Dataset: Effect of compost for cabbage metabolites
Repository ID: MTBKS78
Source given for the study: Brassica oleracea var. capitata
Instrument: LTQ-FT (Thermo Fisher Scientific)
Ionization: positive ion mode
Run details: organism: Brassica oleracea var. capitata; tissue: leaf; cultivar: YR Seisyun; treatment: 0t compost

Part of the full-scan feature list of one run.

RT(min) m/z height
38.23 254.089 1.1e4
38.26 117.590 1.0e4
38.26 834.476 9.2e3
38.26 551.330 8.6e3
38.29 266.232 4.1e4
38.29 249.206 1.7e4
38.29 641.270 1.5e4
38.29 540.604 1.3e4
38.32 309.997 2.0e4
38.32 315.092 1.2e4
38.32 343.265 1.0e4
38.32 391.284 8.5e3
38.35 189.018 1.6e4
38.35 728.365 1.1e4
38.35 595.471 1.0e4
38.38 1118.763 1.1e4
38.40 330.336 9.7e3
38.46 249.206 1.8e4
38.46 545.944 1.3e4
38.46 315.093 1.3e4
38.46 812.419 9.8e3
38.46 304.646 9.4e3
38.49 188.019 2.5e4
38.49 389.111 1.4e4
38.49 1124.722 1.2e4
38.52 189.015 1.6e4
38.52 223.489 9.8e3
38.52 224.185 9.4e3
38.55 381.035 4.1e4
38.58 266.232 4.0e4
38.58 610.273 2.0e4
38.58 249.206 1.8e4
38.60 223.487 1.2e4
38.63 381.035 4.0e4
38.63 188.017 2.5e4
38.63 189.018 1.3e4
38.63 343.266 1.3e4
38.63 1120.658 9.8e3
38.66 380.037 1.9e4
38.66 383.367 1.8e4
38.66 726.376 1.1e4
38.66 1123.748 1.0e4
38.66 254.089 9.9e3
38.66 835.524 9.8e3
38.66 1139.572 8.7e3
38.69 376.287 9.3e3
38.72 308.000 2.7e4
38.78 309.997 1.8e4
38.78 726.345 1.6e4
38.78 1104.705 1.3e4
38.80 1101.618 2.0e4
38.80 117.590 1.3e4
38.80 405.447 1.1e4
38.80 834.504 1.1e4
38.80 709.471 9.6e3
38.83 608.267 1.1e4
38.86 383.367 1.5e4
38.86 780.554 1.2e4
38.86 338.341 1.0e4
38.86 304.636 9.0e3
38.89 478.292 3.4e4
38.89 495.113 1.7e4
38.92 266.232 4.1e4
38.92 541.281 3.9e4
38.92 249.206 1.5e4
38.92 188.021 1.1e4
38.92 545.943 9.3e3
38.95 551.351 4.2e4
38.95 381.035 4.0e4
38.95 382.029 3.0e4
38.98 1119.651 1.9e4
39.01 224.185 1.2e4
39.01 405.209 9.5e3
39.04 309.997 1.8e4
39.04 308.000 1.8e4
39.04 383.366 1.4e4
39.04 561.819 8.5e3
39.07 189.015 1.4e4
39.07 628.194 9.9e3
39.10 540.604 1.5e4
39.10 117.589 1.5e4
39.13 249.206 1.7e4
39.13 469.347 1.1e4
39.13 315.092 1.0e4
39.13 707.450 1.0e4
39.15 117.590 1.2e4
39.18 463.130 1.5e4
39.18 389.111 1.4e4
39.18 1119.764 1.3e4
39.18 223.484 1.0e4
39.21 309.997 2.0e4
39.21 383.367 2.0e4
39.21 304.645 1.1e4
39.24 315.093 1.2e4
39.24 405.447 1.1e4
39.27 470.357 3.1e4
39.27 382.029 2.8e4
39.27 188.017 2.4e4
39.27 811.877 1.0e4
39.30 726.376 1.1e4
